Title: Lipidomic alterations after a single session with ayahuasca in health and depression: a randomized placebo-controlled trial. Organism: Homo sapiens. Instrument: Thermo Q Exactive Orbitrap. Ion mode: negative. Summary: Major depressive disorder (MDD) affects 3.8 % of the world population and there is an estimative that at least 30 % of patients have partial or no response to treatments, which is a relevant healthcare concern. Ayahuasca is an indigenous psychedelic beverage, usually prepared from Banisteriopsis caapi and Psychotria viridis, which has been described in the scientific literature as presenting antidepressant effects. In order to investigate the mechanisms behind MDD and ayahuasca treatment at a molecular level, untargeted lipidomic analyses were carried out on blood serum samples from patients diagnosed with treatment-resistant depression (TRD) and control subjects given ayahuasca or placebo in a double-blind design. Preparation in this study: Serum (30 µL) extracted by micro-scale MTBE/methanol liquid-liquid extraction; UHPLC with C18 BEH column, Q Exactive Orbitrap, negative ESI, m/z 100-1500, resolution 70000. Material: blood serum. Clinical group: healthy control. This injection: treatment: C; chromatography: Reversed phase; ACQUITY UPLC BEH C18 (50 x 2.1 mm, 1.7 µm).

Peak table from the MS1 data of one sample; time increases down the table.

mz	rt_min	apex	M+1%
459.2602	11.76	4.9e5	-
270.2522	11.76	4.5e5	-
323.2207	11.76	4.4e5	-
829.8743	11.76	3.6e5	-
391.1975	11.76	3.5e5	-
668.6025	11.76	3.2e5	-
197.0821	11.76	2.9e5	-
320.1098	11.76	2.3e5	-
394.2707	11.76	2.2e5	-
415.2704	11.76	1.9e5	-
367.2853	11.77	4.4e5	-
215.1652	11.77	3.7e5	-
401.1815	11.77	3.6e5	-
843.8891	11.77	2.9e5	-
341.3063	11.77	2.7e5	-
208.0155	11.77	2.3e5	-
413.2544	11.77	2.0e5	-
594.3130	11.77	1.9e5	-
313.2385	11.78	4.3e5	-
549.5253	11.78	3.9e5	-
299.2228	11.78	3.3e5	-
319.1399	11.78	2.9e5	-
347.2074	11.78	2.7e5	-
471.2601	11.78	2.1e5	-
167.0713	11.78	1.9e5	-
178.1238	11.79	5.2e5	-
371.2075	11.79	4.9e5	-
533.2959	11.79	3.1e5	-
383.3168	11.79	2.8e5	-
313.1750	11.79	2.8e5	-
165.0669	11.79	2.4e5	-
392.1566	11.79	2.3e5	-
255.0876	11.79	2.2e5	-
341.2230	11.79	2.2e5	-
415.1973	11.81	4.6e5	-
257.2123	11.81	4.2e5	-
311.2592	11.81	4.2e5	-
187.1340	11.81	3.8e5	-
343.2124	11.81	3.6e5	-
779.5904	11.81	3.4e5	-
